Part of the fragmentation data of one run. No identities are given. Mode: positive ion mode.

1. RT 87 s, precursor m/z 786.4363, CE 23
434.690 (100)
432.693 (89)
552.605 (66)
550.607 (54)
436.688 (47)
490.651 (37)
374.735 (35)
610.562 (35)
376.731 (32)
316.776 (25)
258.818 (22)
430.698 (21)
608.567 (20)
256.822 (20)
554.602 (17)
548.611 (15)
372.740 (14)
198.863 (13)

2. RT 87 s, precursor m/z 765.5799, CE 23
614.003 (100)
256.948 (98)
124.099 (90)
138.983 (89)

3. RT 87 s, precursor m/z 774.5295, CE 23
424.680 (100)
379.906 (55)
630.217 (46)
103.881 (45)
698.728 (44)
187.077 (40)

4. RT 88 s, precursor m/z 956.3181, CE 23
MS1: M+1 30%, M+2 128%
664.529 (100)
548.610 (98)
606.568 (71)
546.615 (65)
666.523 (54)
782.445 (42)
780.446 (38)
490.651 (37)
550.608 (36)
430.697 (35)
432.694 (33)
662.531 (32)
488.655 (28)
722.485 (26)
604.570 (26)
256.821 (24)
608.567 (24)
724.479 (17)

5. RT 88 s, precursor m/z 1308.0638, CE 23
782.442 (100)
784.439 (62)
780.445 (55)
778.448 (18)
786.436 (16)
958.313 (12)
956.320 (10)
960.315 (8)
666.524 (5)
1016.275 (4)
954.319 (4)
664.531 (4)
1014.272 (2)
668.522 (2)
724.484 (2)
780.352 (2)
1018.265 (1)
601.628 (1)

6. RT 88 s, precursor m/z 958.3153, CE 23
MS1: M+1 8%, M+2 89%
548.610 (100)
666.524 (98)
550.608 (87)
664.528 (73)
606.569 (58)
782.444 (57)
608.566 (50)
668.522 (49)
432.695 (47)
546.612 (45)
490.651 (42)
724.484 (31)
784.440 (30)
430.697 (25)
552.605 (20)
726.482 (20)
254.824 (19)
372.738 (16)

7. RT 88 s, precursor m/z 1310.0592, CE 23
784.439 (100)
782.441 (96)
786.436 (46)
780.445 (38)
958.311 (16)
960.313 (15)
778.447 (8)
788.430 (8)
956.317 (7)
1018.270 (5)
666.524 (5)
962.311 (4)
1016.276 (4)
664.530 (3)
668.527 (3)
726.483 (2)
1020.272 (2)
537.339 (2)

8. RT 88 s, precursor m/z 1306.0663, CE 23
780.445 (100)
782.441 (92)
778.447 (41)
784.439 (30)
956.318 (16)
958.314 (11)
954.322 (10)
1014.274 (5)
776.452 (5)
664.528 (5)
786.434 (4)
1016.277 (4)
722.488 (3)
788.435 (3)
666.527 (3)
1012.278 (2)
662.532 (2)
784.524 (2)

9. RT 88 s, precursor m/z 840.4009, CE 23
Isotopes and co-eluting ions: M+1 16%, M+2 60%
782.444 (100)
784.436 (79)
780.447 (77)
548.612 (77)
432.694 (55)
546.615 (48)
256.821 (47)
606.572 (40)
254.824 (33)
778.448 (32)
138.907 (30)
550.607 (29)
430.696 (26)
198.862 (26)
666.528 (24)
270.860 (24)
490.655 (21)
428.702 (20)

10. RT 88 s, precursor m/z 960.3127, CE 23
550.609 (100)
666.524 (87)
548.611 (82)
668.522 (71)
490.652 (50)
608.567 (48)
610.563 (44)
784.440 (43)
432.693 (37)
552.604 (36)
606.569 (35)
786.439 (33)
430.697 (26)
726.480 (26)
434.691 (25)
664.528 (23)
256.820 (22)
374.737 (21)

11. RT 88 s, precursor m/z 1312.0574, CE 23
784.439 (100)
786.436 (73)
782.442 (59)
788.432 (27)
780.443 (17)
960.313 (13)
962.313 (10)
958.318 (8)
666.525 (5)
668.523 (4)
778.451 (4)
790.433 (4)
1020.272 (3)
1018.271 (3)
202.089 (3)
664.529 (3)
964.305 (2)
726.479 (2)

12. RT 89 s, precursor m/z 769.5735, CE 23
469.933 (100)
524.568 (89)
136.986 (86)
155.938 (86)
587.579 (84)
211.775 (81)
120.939 (79)
175.791 (77)

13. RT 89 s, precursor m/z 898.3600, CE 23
548.611 (100)
546.614 (62)
430.697 (53)
606.567 (50)
490.653 (49)
488.656 (44)
550.607 (37)
432.695 (35)
782.443 (32)
666.524 (30)
780.448 (24)
784.438 (24)
608.567 (23)
664.526 (22)
662.533 (20)
712.752 (17)
113.840 (17)
396.402 (16)

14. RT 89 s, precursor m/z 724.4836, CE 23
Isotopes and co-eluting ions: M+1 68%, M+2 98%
256.821 (100)
374.735 (74)
432.694 (73)
372.738 (61)
254.823 (51)
430.696 (42)
490.652 (40)
258.817 (38)
434.691 (28)
314.779 (22)
370.742 (14)
80.948 (13)
198.863 (12)
488.654 (10)
354.859 (9)
541.969 (8)

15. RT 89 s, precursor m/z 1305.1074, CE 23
782.442 (100)
780.445 (82)
784.438 (72)
778.449 (33)
786.435 (30)
956.312 (18)
958.319 (15)
960.313 (12)
664.528 (11)
788.436 (8)
784.524 (6)
962.319 (6)
776.451 (5)
954.317 (5)
677.830 (5)
210.878 (4)
902.346 (4)
146.169 (4)

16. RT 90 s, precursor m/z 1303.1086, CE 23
782.442 (100)
780.444 (92)
784.438 (63)
778.449 (53)
956.318 (20)
786.438 (17)
958.316 (16)
954.322 (15)
960.314 (13)
1016.279 (9)
987.289 (7)
790.433 (7)
1293.488 (6)
839.377 (6)
860.858 (6)
788.429 (6)
628.026 (5)
177.179 (5)

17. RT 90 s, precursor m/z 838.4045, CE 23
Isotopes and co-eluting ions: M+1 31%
430.697 (100)
546.614 (96)
780.444 (88)
782.442 (79)
778.446 (79)
488.655 (78)
548.610 (68)
256.822 (54)
606.572 (52)
370.742 (39)
490.653 (38)
254.824 (38)
372.738 (38)
538.548 (35)
784.447 (35)
133.131 (35)
393.059 (34)
95.044 (32)

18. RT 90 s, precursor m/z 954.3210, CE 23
664.528 (100)
662.531 (91)
546.614 (89)
548.611 (75)
780.449 (58)
488.656 (53)
606.568 (47)
430.698 (37)
604.574 (32)
490.652 (21)
544.617 (21)
428.701 (20)
660.534 (17)
432.694 (16)
778.447 (16)
722.489 (16)
720.490 (14)
372.737 (14)

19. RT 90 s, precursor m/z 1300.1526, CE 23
782.443 (100)
778.448 (88)
784.440 (79)
780.448 (54)
776.452 (48)
786.437 (37)
960.314 (23)
958.315 (22)
952.327 (20)
956.318 (17)
950.348 (9)
900.358 (8)
788.435 (8)
157.965 (7)

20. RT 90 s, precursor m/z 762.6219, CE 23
361.025 (100)
417.036 (96)
301.059 (91)
682.847 (72)
401.802 (69)
145.040 (69)
79.884 (67)

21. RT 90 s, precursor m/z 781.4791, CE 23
432.693 (100)
548.610 (84)
430.697 (83)
490.652 (70)
256.821 (62)
488.656 (53)
372.740 (36)
550.608 (35)
314.779 (31)
434.690 (25)
608.565 (25)
546.616 (24)
428.700 (24)
82.945 (22)
606.571 (22)
374.736 (20)
635.799 (18)
754.886 (17)

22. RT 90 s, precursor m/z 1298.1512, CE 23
782.440 (100)
784.437 (81)
780.443 (79)
958.317 (39)
778.450 (34)
786.438 (28)
956.320 (24)
776.452 (23)
1016.268 (13)
719.982 (9)
1282.238 (9)
954.079 (9)
298.738 (8)
197.864 (8)
625.183 (8)
962.325 (8)
404.143 (8)
458.955 (8)

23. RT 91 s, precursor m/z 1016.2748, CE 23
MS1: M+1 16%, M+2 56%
666.525 (100)
548.610 (84)
782.440 (70)
664.527 (69)
606.572 (59)
550.609 (47)
784.440 (39)
432.694 (38)
546.614 (38)
668.523 (33)
490.653 (32)
608.566 (30)
780.451 (30)
662.531 (29)
724.481 (26)
430.698 (25)
722.487 (25)
256.822 (21)

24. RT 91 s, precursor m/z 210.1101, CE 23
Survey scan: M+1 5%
210.110 (100)
210.079 (2)
210.185 (1)

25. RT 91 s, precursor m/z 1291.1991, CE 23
780.446 (100)
782.441 (83)
778.451 (38)
784.439 (38)
786.438 (22)
958.320 (17)
956.317 (17)
1014.274 (15)
788.430 (15)
1012.282 (13)
954.318 (12)
453.741 (11)
960.318 (11)
412.668 (10)
174.075 (9)
622.366 (8)
181.210 (8)

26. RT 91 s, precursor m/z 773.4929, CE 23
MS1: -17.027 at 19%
168.842 (100)

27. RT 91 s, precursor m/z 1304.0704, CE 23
780.445 (100)
778.448 (62)
782.442 (50)
954.323 (16)
956.320 (14)
776.450 (12)
784.439 (12)
786.435 (11)
788.435 (7)
952.326 (5)
662.532 (4)
664.530 (4)
964.305 (4)
960.314 (3)
1014.272 (3)
898.367 (2)
1012.283 (2)
666.528 (2)

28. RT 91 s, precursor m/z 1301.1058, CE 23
780.446 (100)
782.443 (80)
778.447 (56)
784.439 (34)
956.322 (22)
786.437 (20)
776.454 (10)
788.436 (9)
958.320 (7)
439.395 (7)
341.785 (6)
952.335 (6)
427.280 (6)
211.017 (5)

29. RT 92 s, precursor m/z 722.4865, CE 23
256.821 (100)
372.738 (87)
254.824 (84)
430.697 (79)
488.656 (46)
432.694 (37)
490.652 (33)
374.736 (33)
370.741 (27)
428.701 (22)
314.780 (17)
258.818 (15)
80.948 (15)
312.784 (14)
196.865 (14)
548.610 (14)
486.657 (13)
546.613 (11)

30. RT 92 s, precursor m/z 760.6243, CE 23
299.062 (100)
300.063 (61)
431.089 (61)
505.106 (54)
301.061 (46)
357.068 (38)
415.037 (36)
430.092 (32)
281.051 (31)
429.090 (29)
355.070 (29)
359.029 (28)
239.095 (28)
506.106 (25)
221.085 (24)
416.038 (24)
360.029 (22)
149.044 (21)

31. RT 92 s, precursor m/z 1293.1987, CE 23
782.444 (100)
784.438 (75)
780.447 (57)
786.437 (29)
956.322 (24)
778.451 (23)
958.319 (22)
518.779 (10)
371.970 (9)
272.913 (8)
334.983 (8)

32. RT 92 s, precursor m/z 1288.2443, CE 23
782.441 (100)
958.318 (95)
780.444 (75)
956.313 (72)
784.441 (52)
960.320 (36)
778.450 (35)
786.436 (27)
954.328 (23)
177.037 (16)
155.098 (15)
750.975 (15)
391.655 (14)

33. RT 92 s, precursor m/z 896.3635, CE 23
546.614 (100)
548.614 (93)
604.572 (79)
488.655 (78)
430.696 (62)
606.566 (61)
664.528 (59)
432.696 (47)
886.591 (43)
845.249 (42)
583.923 (40)
533.338 (39)
227.987 (39)
263.990 (36)
515.787 (34)

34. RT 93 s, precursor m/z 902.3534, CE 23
550.607 (100)
434.691 (72)
548.610 (65)
432.694 (52)
608.571 (48)
490.654 (47)
134.111 (40)
851.778 (40)
257.162 (37)
400.076 (36)
139.911 (35)
672.093 (34)

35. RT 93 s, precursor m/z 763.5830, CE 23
189.811 (100)
273.839 (96)
126.107 (88)
445.466 (86)
166.135 (79)

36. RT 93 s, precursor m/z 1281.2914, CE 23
780.444 (100)
782.443 (64)
1014.283 (44)
784.440 (40)
1016.275 (37)
1012.287 (30)
778.445 (25)
620.985 (19)
434.533 (18)
693.598 (16)
320.738 (16)
278.130 (15)
140.994 (14)
512.944 (14)

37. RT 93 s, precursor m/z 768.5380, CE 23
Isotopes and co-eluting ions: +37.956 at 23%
368.313 (100)
319.734 (97)
338.019 (96)
225.255 (91)
462.763 (89)

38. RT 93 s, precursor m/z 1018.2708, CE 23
666.526 (100)
550.604 (72)
668.521 (66)
782.443 (55)
548.611 (54)
608.567 (48)
784.439 (45)
664.526 (39)
432.695 (27)
552.604 (25)
606.569 (24)
786.436 (20)
490.652 (19)
752.254 (18)
726.479 (17)
610.565 (17)
670.517 (17)
706.399 (16)

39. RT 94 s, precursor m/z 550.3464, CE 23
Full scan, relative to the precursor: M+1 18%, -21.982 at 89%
550.346 (100)
256.820 (6)
258.818 (4)
80.948 (4)
316.777 (3)
198.862 (2)
314.779 (2)
434.425 (2)
167.006 (2)
154.143 (1)
183.136 (1)

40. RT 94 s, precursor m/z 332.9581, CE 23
332.958 (100)
318.943 (7)
165.813 (2)
291.002 (2)
95.017 (2)
128.872 (2)
168.925 (2)
183.152 (1)
310.048 (1)
163.169 (1)

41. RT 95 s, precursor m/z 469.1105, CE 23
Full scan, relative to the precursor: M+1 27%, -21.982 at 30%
469.110 (100)
292.825 (2)
415.473 (2)
105.064 (1)
266.921 (1)

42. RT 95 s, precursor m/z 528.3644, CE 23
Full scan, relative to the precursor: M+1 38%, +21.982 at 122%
512.192 (100)
485.920 (90)
329.768 (85)
510.551 (83)
444.271 (83)
474.331 (83)
152.189 (81)

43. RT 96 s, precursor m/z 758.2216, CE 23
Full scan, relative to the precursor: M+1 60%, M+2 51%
299.062 (100)
429.089 (68)
503.108 (66)
415.037 (50)
359.029 (45)
355.069 (39)
281.050 (35)
239.096 (16)
295.104 (12)
221.085 (12)
758.222 (10)
167.056 (9)
225.043 (7)
640.175 (7)
149.045 (6)
426.940 (6)
369.121 (6)
341.018 (5)

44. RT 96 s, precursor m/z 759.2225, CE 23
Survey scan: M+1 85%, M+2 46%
299.062 (100)
430.090 (54)
300.062 (51)
281.051 (48)
504.108 (45)
355.071 (42)
415.038 (37)
356.071 (35)
429.088 (34)
359.029 (33)
360.029 (32)
416.038 (29)
503.109 (26)
167.056 (21)
221.085 (20)
149.045 (18)
239.095 (17)
282.051 (17)

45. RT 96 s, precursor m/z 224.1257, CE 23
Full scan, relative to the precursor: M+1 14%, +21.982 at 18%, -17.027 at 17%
224.126 (100)
66.888 (1)
116.012 (1)

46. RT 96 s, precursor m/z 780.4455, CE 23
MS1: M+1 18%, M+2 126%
430.696 (100)
546.613 (67)
488.655 (65)
548.610 (59)
490.652 (45)
432.693 (43)
428.699 (42)
606.569 (29)
372.738 (27)
254.823 (25)
256.821 (20)
604.573 (18)
314.779 (16)
486.658 (15)
664.527 (13)
374.735 (12)
312.782 (12)
370.741 (12)

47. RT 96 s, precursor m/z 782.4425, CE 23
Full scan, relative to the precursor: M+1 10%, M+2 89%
432.693 (100)
430.696 (79)
548.610 (72)
490.652 (71)
550.608 (45)
488.654 (43)
256.821 (34)
606.569 (34)
372.738 (27)
608.568 (26)
546.613 (26)
374.735 (25)
434.690 (25)
314.779 (21)
428.699 (20)
254.824 (15)
198.862 (13)
370.741 (12)

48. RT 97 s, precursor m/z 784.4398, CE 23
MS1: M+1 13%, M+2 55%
432.694 (100)
550.607 (74)
434.691 (61)
490.652 (61)
430.696 (48)
548.610 (42)
608.566 (35)
256.821 (32)
552.605 (31)
374.736 (29)
372.738 (24)
314.779 (23)
610.563 (22)
258.818 (21)
316.777 (18)
488.655 (17)
254.824 (14)
198.863 (14)

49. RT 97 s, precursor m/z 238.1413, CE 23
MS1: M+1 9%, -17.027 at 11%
238.141 (100)
194.053 (1)
188.792 (1)
111.896 (1)

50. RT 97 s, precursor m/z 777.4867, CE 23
430.696 (100)
546.612 (100)
488.656 (78)
428.700 (72)
372.739 (55)
319.370 (49)
486.658 (47)
84.098 (45)
457.517 (45)
297.138 (44)
472.457 (40)

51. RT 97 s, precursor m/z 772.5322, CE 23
166.936 (100)
149.629 (93)
158.755 (90)
159.852 (90)
221.087 (89)
97.266 (87)
82.303 (86)

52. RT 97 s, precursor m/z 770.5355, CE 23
506.424 (100)
428.118 (99)
515.367 (94)
301.919 (84)

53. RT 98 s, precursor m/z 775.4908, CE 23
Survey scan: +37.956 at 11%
428.700 (100)
216.969 (57)
609.870 (50)
96.977 (49)
648.832 (43)
618.711 (43)
254.824 (43)
716.315 (43)
444.298 (43)
94.864 (41)

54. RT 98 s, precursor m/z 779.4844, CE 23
430.696 (100)
488.656 (82)
432.695 (55)
548.613 (54)
490.652 (46)
546.615 (45)
606.568 (34)
372.740 (31)
254.824 (29)
428.701 (28)
314.782 (25)
747.542 (23)
407.236 (22)
99.959 (18)
363.932 (17)

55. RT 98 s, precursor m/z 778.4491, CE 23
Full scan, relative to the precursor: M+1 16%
430.696 (100)
546.614 (95)
488.655 (87)
428.700 (86)
486.658 (61)
604.571 (49)
544.616 (43)
254.823 (36)
372.738 (30)
370.741 (28)
312.783 (21)
662.531 (19)
256.822 (16)
314.780 (15)
196.865 (10)
602.575 (10)
270.757 (7)
132.940 (7)

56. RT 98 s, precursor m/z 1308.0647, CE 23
782.442 (100)
780.445 (65)
784.439 (54)
958.317 (15)
778.448 (15)
786.438 (13)
956.321 (12)
960.313 (6)
664.532 (5)
666.527 (4)
784.525 (3)
954.329 (3)
1016.281 (3)
202.089 (3)
780.353 (2)
1014.271 (2)
662.530 (2)
633.351 (2)

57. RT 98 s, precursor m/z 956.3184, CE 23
664.529 (100)
548.611 (95)
666.524 (63)
546.616 (62)
606.572 (60)
430.696 (56)
662.533 (49)
490.654 (43)
604.573 (41)
780.442 (39)
432.695 (39)
488.655 (39)
782.443 (34)
550.608 (28)
722.487 (28)
372.739 (22)
202.089 (22)
608.568 (17)

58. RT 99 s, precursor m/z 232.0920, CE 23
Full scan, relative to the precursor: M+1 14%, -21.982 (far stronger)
232.092 (100)
218.020 (4)
202.024 (1)
64.042 (1)
111.886 (1)
204.259 (1)

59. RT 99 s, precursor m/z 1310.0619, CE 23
784.439 (100)
782.441 (95)
786.437 (45)
780.445 (36)
960.310 (17)
958.317 (14)
788.437 (6)
778.449 (5)
956.317 (5)
724.484 (4)
1016.276 (4)
666.528 (3)
668.522 (3)
664.529 (3)
798.414 (3)
1018.275 (2)
185.879 (2)
548.380 (2)

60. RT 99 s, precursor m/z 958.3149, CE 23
666.526 (100)
548.611 (92)
664.531 (76)
550.608 (61)
608.566 (61)
668.522 (53)
490.652 (48)
546.614 (47)
782.444 (46)
606.568 (45)
430.697 (44)
724.485 (35)
432.695 (31)
434.691 (24)
256.821 (23)
610.561 (21)
784.441 (20)
552.603 (16)

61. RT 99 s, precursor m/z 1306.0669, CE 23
780.445 (100)
782.442 (90)
778.447 (38)
784.439 (26)
956.316 (20)
954.321 (12)
958.316 (10)
786.438 (5)
664.525 (5)
788.436 (4)
666.523 (3)
1016.270 (3)
776.453 (3)
722.487 (3)
1012.277 (3)
962.311 (3)
879.216 (2)
191.065 (2)

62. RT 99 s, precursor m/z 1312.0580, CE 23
784.439 (100)
786.436 (80)
782.442 (63)
788.433 (24)
780.444 (18)
960.314 (12)
962.311 (11)
958.315 (7)
778.445 (5)
668.522 (4)
956.324 (4)
790.435 (4)
796.417 (3)
1016.264 (3)
217.016 (3)
782.300 (3)
798.419 (3)
1150.532 (3)

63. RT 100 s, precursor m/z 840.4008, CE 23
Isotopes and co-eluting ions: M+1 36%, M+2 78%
782.443 (100)
432.694 (80)
490.654 (74)
548.609 (71)
606.568 (68)
780.447 (65)
256.822 (61)
550.607 (43)
374.735 (36)
546.613 (36)
337.798 (34)
810.563 (34)
198.974 (34)
730.117 (30)
640.461 (28)
208.002 (28)
211.853 (28)
153.932 (28)

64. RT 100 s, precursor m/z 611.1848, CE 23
357.068 (100)
355.069 (75)
356.071 (47)
221.084 (16)
239.096 (13)
299.062 (13)
258.819 (11)
195.778 (10)
491.052 (10)
559.026 (10)
264.785 (10)
301.059 (10)
162.014 (9)
430.351 (9)
274.851 (9)
119.968 (9)
151.992 (9)
292.126 (9)

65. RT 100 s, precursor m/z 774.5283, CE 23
190.882 (100)
346.409 (87)
247.931 (87)
510.227 (84)
139.844 (77)

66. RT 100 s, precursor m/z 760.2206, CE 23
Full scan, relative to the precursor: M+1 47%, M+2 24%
299.062 (100)
431.087 (61)
301.060 (59)
505.107 (59)
503.109 (41)
429.089 (40)
300.062 (37)
221.084 (35)
359.030 (35)
355.070 (35)
357.068 (33)
417.033 (33)
356.070 (31)
430.088 (31)
361.028 (28)
360.030 (24)
281.051 (24)
504.108 (23)

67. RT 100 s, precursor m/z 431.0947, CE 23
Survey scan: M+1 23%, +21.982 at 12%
431.094 (100)
274.098 (12)
80.948 (6)
256.820 (4)
196.865 (3)
361.026 (3)
254.823 (2)
272.217 (2)
198.862 (2)
109.009 (2)
195.117 (2)
53.900 (2)
230.116 (1)
370.659 (1)

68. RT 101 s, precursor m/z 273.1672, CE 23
273.167 (100)
260.991 (9)
80.868 (1)
60.903 (1)
125.129 (1)

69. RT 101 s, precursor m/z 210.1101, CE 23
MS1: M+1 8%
210.110 (100)

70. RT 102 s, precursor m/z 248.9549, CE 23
248.955 (100)
230.945 (3)
234.940 (2)
190.065 (1)
72.097 (1)

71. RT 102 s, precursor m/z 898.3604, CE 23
548.611 (100)
546.613 (92)
430.697 (85)
782.442 (70)
606.570 (67)
432.694 (65)
608.568 (58)
490.653 (47)
550.610 (41)
434.693 (37)
662.533 (35)
173.147 (34)
203.873 (31)

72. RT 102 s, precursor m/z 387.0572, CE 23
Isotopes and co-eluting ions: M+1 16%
387.057 (100)
88.076 (8)
339.252 (4)
214.763 (3)
117.112 (3)
55.005 (3)
117.085 (3)

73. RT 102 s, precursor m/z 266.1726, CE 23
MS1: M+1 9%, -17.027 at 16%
266.173 (100)
96.854 (1)
191.778 (1)
145.977 (1)
222.857 (1)
176.060 (1)
58.017 (1)
130.115 (1)

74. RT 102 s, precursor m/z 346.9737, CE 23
346.973 (100)
332.957 (7)
287.125 (3)
304.927 (3)
262.970 (2)
291.003 (2)
305.017 (2)
156.192 (2)
181.803 (1)
50.953 (1)

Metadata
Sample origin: Homo sapiens
Mass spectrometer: Thermo Orbitrap Exploris 240
Strain: HFF-hTERT fibroblasts
Treatment: HCMV infection (TB40/E-GFP)
Time: 24 hours post infection
Material: cultured fibroblast cells
Data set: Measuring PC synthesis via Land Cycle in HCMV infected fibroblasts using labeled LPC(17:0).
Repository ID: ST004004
